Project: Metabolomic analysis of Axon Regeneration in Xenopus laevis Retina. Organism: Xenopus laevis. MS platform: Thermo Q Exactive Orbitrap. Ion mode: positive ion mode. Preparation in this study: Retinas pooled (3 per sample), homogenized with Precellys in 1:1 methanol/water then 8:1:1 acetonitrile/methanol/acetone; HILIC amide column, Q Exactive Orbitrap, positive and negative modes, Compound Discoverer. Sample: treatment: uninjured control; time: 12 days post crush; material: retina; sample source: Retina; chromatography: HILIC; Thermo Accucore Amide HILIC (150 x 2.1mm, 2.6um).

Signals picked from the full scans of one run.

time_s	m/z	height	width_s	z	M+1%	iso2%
191	744.5882	1.8e5	5	-	-	-
191	81.3933	1.5e5	5	-	-	-
192	97.0399	2.6e6	93	1	5	-
192	746.6039	8.9e5	6	1	45	-
192	704.5207	4.9e5	4	1	43	-
192	718.5727	3.9e5	4	-	-	-
192	79.0296	1.7e5	154	-	-	-
194	734.5689	1.8e6	4	1	43	-
194	706.5365	7.7e5	5	1	37	-
194	80.0499	3.3e5	132	-	-	-
195	837.6072	1.6e5	19	-	-	-
196	832.5830	2.1e6	18	-	-	-
196	272.1848	1.7e6	15	1	15	-
196	805.5550	1.4e6	19	-	-	-
196	852.5513	9.0e5	14	1	53	-
196	854.5676	8.2e5	12	1	60	-
196	146.1172	5.3e5	6	-	-	-
196	906.5981	4.8e5	16	1	79	-
196	188.1640	2.9e5	10	-	-	-
196	97.6174	2.1e5	13	-	-	-
196	826.5360	1.8e5	9	-	-	-
196	790.5721	1.5e5	9	-	-	-
198	248.2213	2.4e6	4	-	-	-
200	780.5519	2.2e6	16	1	44	-
200	833.5863	1.1e6	18	-	-	-
200	84.0578	6.3e5	9	-	-	-
200	778.5361	5.7e5	17	1	54	-
200	89.6176	4.8e5	17	-	-	-
200	830.5675	4.0e5	18	1	59	-
200	792.5885	3.6e5	15	1	43	26
200	69.0453	3.5e5	32	-	-	-
200	818.6038	2.8e5	18	1	53	-
200	92.7321	2.3e5	16	-	-	-
200	89.7291	2.2e5	17	-	-	-
200	828.5516	2.1e5	10	1	60	-
200	89.6168	1.6e5	15	-	-	-
200	142.1223	1.6e5	24	-	-	-
200	554.2862	1.5e5	19	-	-	-
200	802.5360	1.4e5	21	-	-	-
201	782.5688	8.2e5	19	1	61	-
201	346.2214	4.0e5	22	1	17	-
201	757.5556	1.5e5	20	-	-	-
203	502.2913	1.9e6	4	1	26	-
205	759.5709	9.4e5	18	-	-	-
205	186.1484	9.3e5	12	1	9	-
205	146.1172	5.3e5	15	-	-	-
205	704.5206	3.7e5	17	1	36	-
205	756.5521	3.0e5	17	-	-	-
205	282.3148	2.5e5	13	-	-	-
205	339.2001	1.8e5	21	-	-	-
205	754.5361	1.7e5	19	-	-	-
205	214.1811	1.6e5	12	-	-	-
205	343.2945	1.4e5	25	-	-	-
206	746.6038	7.7e5	16	1	42	13
206	706.5365	4.9e5	16	-	-	-
206	731.5395	4.5e5	16	-	-	-
206	81.3937	3.3e5	17	-	-	-
206	84.5083	3.1e5	17	-	-	-
206	718.5728	2.9e5	18	-	-	-
206	784.5844	2.6e5	16	-	-	-
206	788.6153	2.3e5	14	1	60	-
207	734.5688	1.2e6	15	1	49	13
212	200.1655	4.9e5	15	-	-	-
212	202.1796	4.7e5	18	-	-	-
212	195.1487	4.2e5	24	-	-	-
212	278.0663	3.0e5	6	-	-	-
212	184.1691	1.5e5	16	-	-	-
213	378.1970	3.0e5	22	-	-	-
213	180.0585	2.7e5	7	-	-	-
213	184.0718	1.9e5	7	-	-	-
214	503.2947	4.8e5	24	-	-	-
214	908.5410	2.0e5	18	1	58	-
214	472.3408	1.4e5	15	-	-	-
215	141.1383	2.2e6	53	1	9	-
215	880.5098	1.2e6	21	1	62	29
215	84.0578	6.7e5	16	-	-	-
215	426.3565	3.6e5	15	1	27	-
215	136.1118	1.7e5	38	-	-	-
215	448.3408	1.7e5	16	1	40	-
215	555.3624	1.6e5	17	1	44	-
215	216.1953	1.4e5	13	-	-	-
221	500.2757	2.2e6	23	1	26	5
221	502.2913	1.5e6	24	-	-	-
221	528.3072	7.6e5	24	1	40	-
221	210.1483	6.9e5	17	-	-	-
221	219.1486	6.4e5	17	1	16	-
221	155.1175	2.6e5	84	-	-	-
221	126.1276	2.5e5	18	-	-	-
221	318.2266	1.8e5	22	-	-	-
221	400.3410	1.6e5	13	-	-	-
221	124.1120	1.6e5	46	-	-	-
222	101.1156	9.1e5	21	-	-	-
222	482.3227	2.3e5	24	-	-	-
222	144.1380	2.0e5	39	-	-	-
223	84.0578	7.1e5	24	-	-	-
224	480.3071	5.1e5	27	-	-	-
224	568.3617	3.3e5	14	1	34	-
224	590.3201	1.6e5	17	-	-	-
225	152.0563	2.0e6	3	1	14	-
225	158.1536	4.0e5	6	-	-	-
